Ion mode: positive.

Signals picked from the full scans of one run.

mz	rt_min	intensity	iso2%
185.125	16.79	9.1e0	-
537.181	16.79	4.6e1	-
600.559	16.79	2.8e1	-
631.600	16.79	2.6e1	-
512.517	16.79	1.9e1	-
541.127	16.79	1.8e1	-
215.128	16.79	1.2e1	-
580.591	16.80	5.2e1	-
592.584	16.80	4.9e1	-
596.620	16.80	4.7e1	-
604.573	16.80	3.6e1	-
553.549	16.80	2.4e1	-
525.535	16.80	2.1e1	-
729.699	16.80	1.0e1	-
634.636	16.81	4.3e1	-
676.687	16.81	3.0e1	-
538.169	16.81	2.7e1	-
647.630	16.81	2.5e1	-
563.532	16.81	2.5e1	-
636.637	16.82	4.2e1	-
674.664	16.82	3.0e1	-
732.730	16.82	1.4e1	-
643.600	16.83	2.3e1	-
656.604	16.83	2.1e1	-
560.518	16.83	2.1e1	-
583.613	16.83	1.9e1	-
516.467	16.83	1.1e1	-
493.459	16.83	1.0e1	-
550.537	16.84	4.1e1	-
632.609	16.84	3.6e1	-
575.519	16.84	3.0e1	-
641.577	16.84	2.0e1	-
102.094	16.84	1.4e1	-
610.638	16.85	4.0e1	-
634.624	16.85	5.1e1	-
618.593	16.85	4.2e1	-
644.618	16.85	3.0e1	-
628.589	16.85	2.6e1	-
399.312	16.85	2.1e1	-
687.671	16.85	2.0e1	-
112.021	16.85	1.2e1	-
620.615	16.86	4.8e1	-
672.657	16.86	3.4e1	-
591.560	16.86	2.8e1	-
534.504	16.86	2.6e1	-
498.502	16.86	1.8e1	-
627.564	16.86	1.4e1	-
652.674	16.87	4.2e1	-
624.650	16.87	3.2e1	-
392.302	16.87	2.0e1	-
546.502	16.87	1.8e1	-
570.477	16.87	1.8e1	-
689.708	16.87	1.4e1	-
536.527	16.88	3.4e1	-
524.521	16.88	2.9e1	-
510.502	16.88	2.8e1	-
559.507	16.88	2.0e1	-
535.510	16.88	1.6e1	-
229.153	16.88	1.2e1	-
582.596	16.89	4.7e1	-
630.604	16.89	3.9e1	-
621.620	16.89	3.6e1	-
619.613	16.89	2.8e1	-
673.635	16.89	2.4e1	-
584.482	16.89	1.5e1	-
776.788	16.89	9.1e0	-
146.984	16.90	3.1e1	-
617.571	16.90	2.7e1	-
560.531	16.90	2.4e1	-
577.552	16.90	2.3e1	-
492.465	16.90	1.8e1	-
520.498	16.90	1.8e1	-
578.572	16.90	5.0e1	-
684.637	16.90	1.9e1	-
648.649	16.91	4.5e1	-
674.647	16.91	3.0e1	-
664.684	16.91	2.9e1	-
548.529	16.91	2.6e1	-
522.504	16.91	2.4e1	-
572.544	16.91	1.7e1	-
712.665	16.91	1.6e1	-
498.510	16.91	1.6e1	-
610.192	16.91	9.1e0	-
576.559	16.92	4.1e1	-
512.524	16.92	2.2e1	-
652.695	16.92	2.0e1	-
226.961	16.92	1.4e1	-
129.991	16.92	1.3e1	-
170.103	16.92	1.2e1	-
738.725	16.92	1.2e1	-
616.580	16.93	3.6e1	-
561.512	16.93	2.5e1	-
643.577	16.93	2.4e1	-
549.520	16.93	2.0e1	-
547.498	16.93	2.0e1	-
636.652	16.94	4.4e1	-
588.561	16.94	3.2e1	-
581.578	16.94	3.1e1	-
609.620	16.94	3.0e1	-
527.548	16.94	1.3e1	-
566.565	16.95	3.9e1	-
664.674	16.95	2.9e1	-
538.536	16.95	2.7e1	-
658.646	16.95	2.1e1	-
103.961	16.95	1.9e1	-
546.509	16.95	1.9e1	-
610.635	16.96	3.2e1	-
690.704	16.96	2.2e1	-
545.483	16.96	1.8e1	-
716.731	16.96	1.4e1	-
540.563	16.96	2.1e1	-
102.088	16.96	1.9e1	-
105.961	16.97	1.1e1	-
352.334	16.98	3.6e1	-
240.241	16.98	3.2e1	-
680.564	16.98	1.5e1	-
254.255	16.99	5.7e1	-
384.357	16.99	5.0e1	-
336.335	16.99	4.9e1	-
268.273	16.99	4.9e1	-
282.288	16.99	4.4e1	-
390.305	16.99	3.9e1	-
249.181	16.99	3.5e1	-
208.179	16.99	2.1e1	-
522.516	16.99	1.5e1	-
340.790	17.00	3.9e1	-
354.351	17.00	2.6e1	-
585.505	17.00	1.9e1	-
244.199	17.00	1.8e1	-
184.173	17.00	1.7e1	-
149.145	17.00	9.1e0	-
211.178	17.01	4.4e1	-
575.430	17.01	1.2e1	-
175.155	17.01	5.6e1	-
193.164	17.01	5.6e1	-
650.654	17.01	4.3e1	-
173.139	17.01	2.4e1	-
642.602	17.02	2.1e1	-
486.265	17.02	1.9e1	-
574.541	17.03	3.6e1	-
605.583	17.03	3.4e1	-
666.691	17.03	3.2e1	-
571.505	17.03	1.8e1	-
514.558	17.03	1.2e1	-
660.638	17.04	4.2e1	-
593.587	17.04	3.4e1	-
563.535	17.04	2.8e1	-
592.596	17.05	5.9e1	-
632.626	17.05	4.7e1	-
623.632	17.05	2.8e1	-
603.553	17.05	2.7e1	-
726.692	17.05	1.7e1	-
618.605	17.06	4.9e1	-
688.679	17.06	3.4e1	-
591.573	17.06	3.2e1	-
623.641	17.06	3.1e1	-
617.571	17.06	2.8e1	-
586.536	17.06	2.6e1	-
670.620	17.06	2.4e1	-
149.031	17.06	1.4e1	-
525.511	17.06	1.2e1	-
564.555	17.06	6.0e1	-
582.610	17.06	5.1e1	-
619.607	17.06	4.5e1	-
595.597	17.06	3.8e1	-
548.522	17.06	3.4e1	-
522.507	17.06	2.5e1	-
496.497	17.06	2.4e1	-
129.992	17.06	2.3e1	-
682.632	17.06	2.2e1	-
543.476	17.06	1.5e1	-
648.638	17.07	5.4e1	-
368.397	17.07	4.6e1	-
607.597	17.07	4.5e1	-
652.660	17.07	4.3e1	-
690.686	17.07	3.6e1	-
560.526	17.07	3.5e1	-
102.091	17.07	2.4e1	-
673.655	17.07	2.2e1	-
732.739	17.07	1.9e1	-
736.756	17.07	1.2e1	-
407.343	17.07	9.1e0	-
636.649	17.08	5.9e1	-
674.668	17.08	4.2e1	-
540.557	17.08	3.9e1	-
658.627	17.08	3.7e1	-
602.579	17.08	3.5e1	-
520.487	17.08	3.0e1	-
587.536	17.08	2.9e1	-
714.680	17.08	2.6e1	-
523.506	17.08	2.0e1	-
667.578	17.08	1.6e1	-
549.528	17.09	2.6e1	-
527.538	17.09	1.8e1	-
171.156	17.09	9.5e0	-
748.537	17.10	2.5e1	-
687.667	17.10	2.0e1	-
528.553	17.10	1.7e1	-
712.673	17.10	1.6e1	-
111.023	17.10	1.4e1	-
479.449	17.10	1.3e1	-
638.652	17.11	4.8e1	-
679.667	17.11	2.7e1	-
665.458	17.11	2.2e1	-
136.027	17.11	1.2e1	-
112.114	17.11	1.1e1	-
524.523	17.12	4.6e1	-
602.570	17.12	4.0e1	-
647.627	17.12	3.5e1	-
577.544	17.12	3.4e1	-
766.574	17.12	3.1e1	-
656.631	17.12	2.9e1	-
229.146	17.12	1.5e1	-
478.447	17.12	1.3e1	-
530.486	17.12	1.2e1	-
105.958	17.12	9.1e0	-
664.670	17.12	4.9e1	-
595.604	17.12	4.3e1	-
579.574	17.12	3.8e1	-
603.572	17.12	3.5e1	-
628.573	17.12	2.7e1	-
677.682	17.12	2.4e1	-
643.607	17.12	2.3e1	-
438.399	17.12	2.0e1	-
753.540	17.12	1.8e1	-
170.099	17.12	1.5e1	-
331.223	17.12	1.2e1	-
566.579	17.13	5.1e1	-
538.548	17.13	4.8e1	-
610.637	17.13	4.7e1	-
661.648	17.13	3.1e1	-
399.325	17.13	2.7e1	-
521.492	17.13	2.3e1	-
632.610	17.14	5.4e1	-
512.532	17.14	4.1e1	-
593.596	17.14	4.1e1	-
522.509	17.14	3.6e1	-
629.580	17.14	2.9e1	-
731.722	17.14	1.6e1	-
359.240	17.14	1.3e1	-
257.141	17.14	1.1e1	-
617.590	17.15	3.9e1	-
684.210	17.15	3.4e1	57
570.489	17.15	2.8e1	-
494.496	17.15	2.0e1	-
516.458	17.15	1.3e1	-
552.563	17.16	5.2e1	-
638.663	17.16	4.6e1	-
706.701	17.16	3.6e1	-
589.545	17.16	3.2e1	-
663.670	17.16	2.7e1	-
738.718	17.16	2.5e1	-
660.635	17.17	4.2e1	-
574.543	17.17	3.8e1	-
551.538	17.17	3.7e1	-
563.543	17.17	3.5e1	-
561.525	17.17	3.1e1	-
637.654	17.17	3.1e1	-
226.958	17.17	2.9e1	-
498.518	17.17	2.2e1	-
541.571	17.17	1.8e1	-
646.633	17.17	6.1e1	-
538.544	17.17	5.8e1	-
609.614	17.17	5.1e1	-
146.987	17.17	4.1e1	-
419.328	17.17	3.4e1	-
573.520	17.17	2.7e1	-
570.603	17.17	2.5e1	-
575.424	17.17	2.2e1	-
170.104	17.17	1.5e1	-
492.459	17.17	1.2e1	-
672.636	17.18	4.8e1	-
605.583	17.18	4.6e1	-
562.542	17.18	4.5e1	-
688.668	17.18	3.8e1	-
649.640	17.18	3.8e1	-
520.497	17.18	3.2e1	-
217.113	17.18	2.6e1	-
531.398	17.18	2.5e1	-
493.457	17.18	1.7e1	-
632.621	17.19	5.7e1	-
624.643	17.19	5.2e1	-
616.592	17.19	5.1e1	-
550.541	17.19	5.1e1	-
526.535	17.19	4.4e1	-
534.508	17.19	3.7e1	-
659.614	17.19	3.5e1	-
586.537	17.19	3.0e1	-
683.636	17.19	2.2e1	-
102.083	17.19	1.4e1	-
473.237	17.19	9.1e0	-
582.602	17.20	5.8e1	-
553.551	17.20	3.9e1	-
443.343	17.20	3.0e1	-
509.500	17.20	2.1e1	-
501.417	17.20	1.3e1	-
610.622	17.21	5.7e1	-
630.592	17.21	4.7e1	-
631.607	17.21	4.4e1	-
633.614	17.21	4.2e1	-
536.526	17.21	4.1e1	-
103.964	17.21	2.5e1	-
701.697	17.21	2.2e1	-
464.417	17.21	1.5e1	-
339.354	17.22	5.2e1	-
605.578	17.22	3.9e1	-
752.730	17.22	1.5e1	-
568.586	17.23	5.1e1	-
579.571	17.23	4.4e1	-
510.507	17.23	2.9e1	-
559.512	17.23	2.2e1	-
129.992	17.23	2.1e1	-
745.717	17.23	1.7e1	-
612.549	17.23	1.7e1	-
758.745	17.23	1.6e1	-
760.807	17.23	9.1e0	-
650.667	17.23	5.2e1	-
644.619	17.23	5.1e1	-
273.176	17.23	4.8e1	-
576.550	17.23	4.7e1	-
664.680	17.23	4.5e1	-
692.683	17.23	4.2e1	-
647.634	17.23	4.0e1	-
686.645	17.23	3.6e1	-
730.714	17.23	2.7e1	-
391.296	17.23	2.5e1	-
494.471	17.23	2.0e1	-
552.560	17.24	5.9e1	-
662.664	17.24	5.8e1	-
658.631	17.24	4.5e1	-
399.316	17.24	3.7e1	-
565.541	17.24	3.3e1	-
158.973	17.24	2.6e1	-
674.658	17.25	5.9e1	-
621.601	17.25	5.3e1	-
619.597	17.25	4.6e1	-
551.541	17.25	4.2e1	-
665.682	17.25	3.9e1	-
570.483	17.25	3.7e1	-
700.658	17.25	3.0e1	-
735.734	17.25	1.8e1	-
378.350	17.25	1.1e1	-
593.582	17.26	4.6e1	-
591.562	17.26	4.2e1	-
631.602	17.26	3.9e1	-
587.535	17.26	3.3e1	-
508.483	17.26	2.7e1	-
102.095	17.26	2.4e1	-
124.094	17.26	1.5e1	-
393.309	17.26	1.2e1	-
582.593	17.27	6.1e1	-
616.586	17.27	5.2e1	-
670.632	17.27	3.7e1	-
656.621	17.27	3.2e1	-
584.615	17.27	2.4e1	-
215.133	17.27	1.9e1	-
664.671	17.28	4.8e1	-
613.549	17.28	1.9e1	-
575.405	17.28	1.6e1	-
452.427	17.28	1.3e1	-
602.578	17.28	5.3e1	-
662.671	17.28	4.7e1	-
553.565	17.28	4.3e1	-
547.504	17.28	2.7e1	-
479.438	17.28	1.3e1	-
648.645	17.29	6.0e1	-
564.559	17.29	5.6e1	-
602.559	17.29	5.1e1	-
663.663	17.29	3.6e1	-
158.969	17.29	2.8e1	-
546.514	17.29	2.8e1	-
611.628	17.29	2.7e1	-
583.611	17.29	2.5e1	-
638.648	17.30	4.4e1	-
581.587	17.30	4.3e1	-
591.578	17.30	4.2e1	-
669.634	17.30	2.4e1	-
524.524	17.31	3.6e1	-
217.110	17.31	2.4e1	-
511.526	17.31	2.3e1	-
726.693	17.31	1.6e1	-
444.328	17.31	1.1e1	-
609.615	17.32	5.1e1	-
605.584	17.32	5.0e1	-
273.174	17.32	3.7e1	-
714.686	17.32	2.8e1	-
671.608	17.32	2.4e1	-
705.722	17.32	1.9e1	-
576.565	17.33	4.5e1	-
633.614	17.33	4.5e1	-
589.552	17.33	3.5e1	-
696.664	17.33	3.5e1	-
509.497	17.33	2.0e1	-
630.593	17.34	4.5e1	-
628.585	17.34	4.4e1	-
617.594	17.34	4.1e1	-
732.734	17.34	1.9e1	-
726.678	17.34	1.8e1	-
566.567	17.34	5.4e1	-
595.609	17.34	4.8e1	-
